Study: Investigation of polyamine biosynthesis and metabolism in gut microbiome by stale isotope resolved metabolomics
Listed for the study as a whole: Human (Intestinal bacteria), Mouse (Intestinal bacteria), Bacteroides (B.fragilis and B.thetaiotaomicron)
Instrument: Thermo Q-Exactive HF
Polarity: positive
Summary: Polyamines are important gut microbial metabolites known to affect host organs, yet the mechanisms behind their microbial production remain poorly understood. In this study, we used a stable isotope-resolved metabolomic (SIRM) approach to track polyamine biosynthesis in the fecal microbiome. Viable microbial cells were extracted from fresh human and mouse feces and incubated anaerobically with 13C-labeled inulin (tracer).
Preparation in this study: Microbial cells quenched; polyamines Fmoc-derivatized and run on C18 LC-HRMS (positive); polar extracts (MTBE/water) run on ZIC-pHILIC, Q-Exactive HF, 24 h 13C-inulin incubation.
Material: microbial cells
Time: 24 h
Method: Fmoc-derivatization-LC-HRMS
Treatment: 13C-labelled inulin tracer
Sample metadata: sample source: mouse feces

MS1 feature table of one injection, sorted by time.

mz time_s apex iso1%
136.0214 246 1.6e6 -
212.1471 246 1.3e6 -
87.0809 246 9.6e5 -
130.1542 246 8.4e5 -
343.7023 246 8.0e5 38
87.0445 246 7.0e5 -
88.0761 246 5.4e5 -
120.0237 247 8.8e5 -
136.0214 247 1.8e6 -
520.3322 248 7.2e5 28
130.1541 248 8.7e5 -
81.0704 249 2.4e6 -
102.1280 249 1.7e6 -
130.1227 249 7.2e5 -
136.0214 250 1.8e6 -
80.0500 250 1.2e6 -
120.0237 250 9.9e5 -
88.1125 250 9.6e5 -
143.0394 250 6.7e5 -
130.1541 250 8.5e5 -
105.0371 251 8.4e5 -
357.2140 251 1.5e6 41
158.9611 252 6.0e5 -
276.1260 252 5.7e5 -
139.1116 252 1.4e6 -
130.1227 252 6.9e5 -
130.0080 253 8.3e5 -
81.0704 253 2.3e6 -
181.1009 253 8.5e5 -
91.0394 254 1.9e6 -
135.1167 254 1.2e6 -
83.0860 254 7.9e5 -
91.0547 254 7.2e5 10
88.0761 254 5.8e5 -
108.0527 254 1.0e6 -
139.1116 255 1.5e6 -
149.0447 255 6.1e5 -
130.1544 255 9.0e5 -
299.0877 255 6.1e5 13
81.0704 256 2.2e6 -
136.0214 257 1.9e6 -
88.1125 257 1.0e6 -
87.0445 257 6.6e5 -
114.0916 259 2.6e6 -
136.0214 259 1.9e6 -
102.0916 259 7.9e5 -
101.0964 259 1.7e6 -
87.0809 260 8.1e5 -
439.2910 260 6.1e5 23
166.0354 261 6.7e5 -
130.1227 261 6.9e5 -
149.0448 261 5.5e5 -
506.3051 262 1.7e6 15
101.0964 262 1.6e6 -
88.0220 262 6.4e5 -
117.0370 262 7.6e5 15
139.1116 263 1.5e6 -
518.2582 263 5.1e5 22
79.0548 263 1.9e6 -
121.1013 263 8.2e5 -
316.1288 264 3.5e6 18
87.0809 265 8.5e5 -
91.0394 265 1.7e6 -
174.1851 265 1.1e6 14
130.1543 265 8.6e5 -
149.0447 265 5.5e5 -
139.1116 266 1.5e6 -
130.1227 267 6.9e5 -
136.0214 268 1.8e6 -
229.1543 268 1.7e6 13
461.2864 268 1.5e6 24
689.4331 268 1.3e6 36
80.0500 268 1.1e6 -
279.6735 268 7.8e5 33
149.0447 268 6.2e5 -
116.0528 269 1.7e6 -
120.0237 269 1.0e6 -
130.1540 269 1.0e6 -
284.1390 271 6.5e5 19
149.0447 271 5.2e5 -
139.1116 272 1.5e6 -
101.0964 272 1.7e6 -
81.0704 273 2.3e6 -
91.0394 273 1.8e6 -
115.1119 273 1.2e6 -
87.0809 273 8.6e5 -
97.0651 273 5.5e5 -
143.1066 273 5.2e5 -
149.0447 273 5.4e5 -
318.6728 273 1.5e6 41
130.1546 273 1.0e6 -
636.3383 274 1.4e6 40
118.0863 274 8.4e5 -
87.0445 274 6.1e5 -
758.4070 274 3.3e6 44
139.1116 275 1.5e6 -
118.0863 275 9.0e5 -
149.0448 275 5.8e5 -
111.0806 275 5.5e5 -
130.1533 275 9.4e5 -
473.2754 276 1.9e6 -
136.0214 276 2.0e6 -
95.0859 276 7.0e5 -
101.0964 276 1.7e6 -
135.1167 277 1.2e6 -
91.0394 277 1.7e6 -
246.1314 277 1.9e6 -
79.0549 277 1.8e6 -
139.1116 278 1.5e6 -
87.0809 278 9.1e5 -
102.1280 279 1.7e6 -
81.0704 279 2.3e6 -
80.0501 280 1.2e6 -
136.0214 280 1.9e6 -
91.0394 280 1.7e6 -
120.0237 280 8.2e5 -
83.0861 281 5.3e5 -
91.0394 282 1.8e6 -
265.6519 282 6.2e5 28
139.1116 282 1.4e6 -
179.0635 283 1.5e6 12
149.0447 283 5.9e5 -
101.0964 284 1.6e6 -
80.0500 284 1.1e6 -
114.0915 285 2.7e6 -
109.1014 285 6.6e5 -
305.1161 285 5.9e5 -
130.1541 286 9.8e5 -
83.0860 286 7.2e5 -
136.0214 286 1.8e6 -
513.2865 286 1.1e6 55
120.0237 287 8.8e5 -
130.1228 287 6.8e5 -
81.0704 287 2.2e6 -
130.1542 287 9.3e5 -
217.1067 288 2.7e6 10
120.0237 288 8.3e5 -
173.0807 288 6.9e5 9
213.1594 289 1.9e6 13
91.0394 289 1.7e6 -
284.1389 289 8.4e5 19
101.0964 290 1.8e6 -
80.0500 290 1.3e6 -
87.0445 290 6.1e5 -
85.0653 291 1.0e6 -
149.0447 291 6.0e5 -
107.0857 291 5.1e5 -
136.0214 292 1.9e6 -
130.1542 292 9.5e5 -
228.2318 292 5.9e5 15
218.2111 293 1.8e6 14
130.1226 293 7.9e5 -
87.0445 293 6.7e5 -
337.1040 293 6.2e5 20
129.0547 293 2.5e6 -
149.0447 293 5.3e5 -
174.1850 294 2.7e6 12
321.1303 294 2.4e6 18
411.2231 294 2.4e6 -
300.1518 294 2.2e6 12
821.4387 294 2.3e6 47
147.0650 294 2.1e6 6
619.2714 294 8.2e5 -
843.4205 294 6.3e5 42
119.0856 295 1.7e6 11
107.0857 295 1.0e6 10
316.1750 295 6.6e5 19
281.1379 295 5.5e5 18
88.1125 295 1.0e6 -
120.0237 295 8.0e5 -
111.0442 295 7.3e5 -
91.0393 295 1.6e6 -
139.1116 296 1.4e6 -
411.7247 296 1.1e6 31
130.1542 296 9.4e5 -
401.7623 296 6.3e5 60
101.0964 297 1.8e6 -
149.0447 297 6.7e5 -
614.3023 297 1.9e6 -
130.1548 297 9.0e5 -
615.3056 298 5.7e5 28
81.0704 298 2.4e6 -
85.0653 298 1.0e6 7
130.1539 299 9.6e5 -
261.1441 299 7.0e5 -
257.9377 299 7.4e5 -
607.3337 299 5.9e5 31
627.3161 300 1.0e6 34
262.2373 300 1.3e6 18
101.0964 300 1.8e6 -
149.0447 300 1.0e6 -
310.1651 300 9.5e5 38
167.0552 300 5.5e5 -
218.2112 301 2.0e6 17
79.0548 301 2.0e6 -
129.1274 301 9.1e5 -
83.0861 301 7.1e5 -
87.0445 302 6.5e5 -
130.1227 302 7.6e5 -
95.0859 302 6.6e5 12
344.1812 302 5.7e5 19
563.8236 303 2.2e6 -
130.1541 303 9.7e5 -
234.2060 303 7.9e5 13
243.0873 303 7.0e5 13
564.3251 303 6.4e5 -
179.0853 304 3.5e6 15
328.1610 305 2.5e6 14
453.2414 305 6.0e5 49
104.0497 305 3.5e6 -
506.2394 305 1.7e6 31
650.8496 305 8.3e5 81
130.1225 305 7.1e5 -
446.2471 305 6.7e5 -
889.4803 306 1.3e6 55
101.0964 306 1.8e6 -
278.2322 306 5.3e5 -
136.0214 306 1.7e6 -
127.1118 306 8.4e5 -
130.1227 306 7.0e5 -
163.1327 307 2.1e6 12
962.4965 307 1.1e6 65
81.0704 307 2.3e6 -
130.1544 307 1.2e6 -
88.1125 307 1.1e6 -
107.0705 307 6.1e5 -
214.0495 308 1.2e6 14
130.1545 308 9.8e5 7
102.1280 309 1.8e6 -
247.1437 309 6.0e5 17
146.0599 309 5.8e5 -
215.1574 309 2.3e6 13
104.0497 310 2.8e6 -
97.0651 310 5.7e5 -
81.0704 310 2.2e6 -
120.0237 310 8.0e5 -
270.1485 311 6.9e5 30
80.0500 312 1.2e6 -
219.0567 312 8.2e5 -
81.0704 312 2.4e6 -
91.0394 312 1.8e6 -
139.1116 313 1.5e6 -
136.0214 313 1.9e6 -
130.1542 313 1.0e6 6
299.1485 314 7.5e5 -
95.0859 314 6.3e5 -
135.0803 314 1.0e6 12
165.0756 314 6.7e5 -
104.0498 315 3.3e6 -
87.0445 315 5.8e5 -
344.2062 315 5.4e5 22
136.0214 316 1.7e6 -
130.1546 316 1.1e6 -
284.1100 316 8.7e5 -
139.1116 316 1.7e6 -
81.0704 317 2.2e6 -
115.1119 317 1.2e6 -
114.0915 317 2.8e6 -
108.0527 317 9.8e5 -
136.0214 318 1.8e6 -
101.0964 318 1.7e6 -
139.1116 318 1.7e6 -
104.0497 319 3.5e6 -
130.0081 319 7.1e5 -
79.0548 319 1.7e6 -
95.0859 319 6.9e5 -
79.0549 320 1.6e6 -
222.1849 320 3.1e6 15
202.1799 321 5.8e5 -
81.0704 321 2.2e6 -
101.0964 321 1.6e6 -
545.3021 322 6.6e5 26
130.1543 323 1.0e6 -
95.0859 323 6.5e5 -
130.1544 323 1.1e6 -
139.1116 323 1.5e6 -
104.0497 325 3.0e6 -
81.0704 325 2.2e6 -
87.0809 325 8.5e5 -
176.0704 325 8.1e5 -
101.0964 325 1.6e6 -
130.0652 325 5.2e5 10
497.2388 326 1.1e6 30
331.2044 326 6.1e5 24
483.2232 326 6.0e5 -
104.0497 326 3.4e6 9
115.1119 326 1.2e6 -
108.0527 326 1.0e6 3
198.1486 326 6.4e5 18
81.0704 327 2.3e6 -
227.1274 327 1.0e6 16
129.1274 327 8.8e5 -
114.0915 327 2.8e6 -
88.1125 327 1.1e6 -
101.0964 327 1.6e6 -
390.1444 327 9.3e5 23
347.1834 327 8.9e5 42
136.0214 329 1.8e6 -
150.0265 329 1.1e6 -
456.2122 329 1.0e6 29
81.0704 329 2.5e6 -
85.0653 329 9.7e5 -
104.0497 329 3.2e6 -
114.0915 329 2.7e6 -
87.0445 330 6.4e5 -
227.1749 330 6.3e5 14
470.2280 330 3.5e6 -
102.1280 330 1.9e6 -
130.1540 330 1.3e6 -
108.0527 330 1.0e6 -
89.0601 331 3.5e6 -
79.0548 331 1.8e6 -
471.2315 331 9.0e5 20
83.0860 331 6.7e5 -
400.1963 332 2.1e6 -
80.0500 332 1.3e6 -
401.1997 332 1.1e6 -
130.1228 332 6.7e5 -
144.1382 332 6.1e5 -
402.2032 332 5.2e5 -
114.0915 333 2.8e6 -
79.0548 333 1.7e6 -
131.1560 333 6.1e5 -
136.0214 333 1.8e6 -
498.2229 334 8.3e5 33
149.0447 334 6.1e5 -
101.0964 334 1.6e6 -
81.0704 334 2.3e6 -
91.0394 334 1.6e6 6
104.0497 335 3.3e6 -
85.0653 335 1.0e6 4
397.2118 335 1.6e6 -
419.1901 335 1.1e6 23
317.2219 336 2.4e6 -
418.1868 336 1.3e6 -
411.2271 336 8.7e5 -
417.1834 336 6.2e5 -
83.0860 336 6.5e5 -
104.0497 337 3.4e6 -
571.2391 337 8.7e5 -
95.0859 337 6.6e5 -
149.0447 337 5.5e5 -
684.3047 337 1.5e6 40
608.3070 337 2.1e6 34
318.2256 337 5.9e5 -
91.0394 338 1.8e6 -
483.2233 339 1.2e6 -
149.0447 339 5.3e5 -
81.0704 339 2.3e6 -
80.0500 339 1.3e6 -
87.0809 339 8.5e5 -
83.0860 339 6.6e5 -
104.0497 340 2.8e6 -
79.0548 340 2.0e6 -
115.1119 340 1.2e6 9
152.0163 340 5.7e5 -
340.1650 341 9.2e5 22
428.7151 341 1.3e6 -
130.1545 341 1.2e6 -
729.7477 341 5.6e5 -
130.1549 342 1.1e6 -
426.2017 342 3.2e6 26
429.2168 342 7.0e5 35
116.0527 343 1.6e6 -
440.2174 343 3.5e6 27
312.1589 343 8.9e5 23
537.2701 343 8.7e5 -
149.0447 343 5.2e5 -
498.2229 344 2.7e6 -
356.1681 344 2.5e6 22
85.0653 344 8.9e5 -
104.0497 345 3.5e6 -
91.0394 345 1.7e6 -
135.0803 345 1.3e6 -
149.0447 345 5.8e5 -
131.1560 345 6.6e5 -
114.0915 346 2.9e6 -
81.0704 346 2.2e6 -
372.2010 346 1.5e6 -
499.2263 346 7.8e5 22
619.2868 346 6.2e5 41
135.0803 346 1.3e6 14
175.0599 346 7.5e5 -
91.0394 347 1.8e6 -
327.1432 347 1.2e6 18
95.0859 347 6.4e5 -
386.1888 347 5.6e5 48
81.0704 347 2.2e6 -
130.1538 347 1.2e6 -
492.7443 347 1.0e6 60
771.3699 347 7.5e5 45
385.1750 348 6.4e5 19
184.1150 348 9.1e5 -
467.2365 348 6.8e5 -
81.0704 348 2.2e6 -
79.0549 349 1.7e6 -
80.0500 349 1.3e6 -
674.8472 349 5.6e5 70
466.2331 349 2.3e6 -
104.0497 349 2.3e6 -
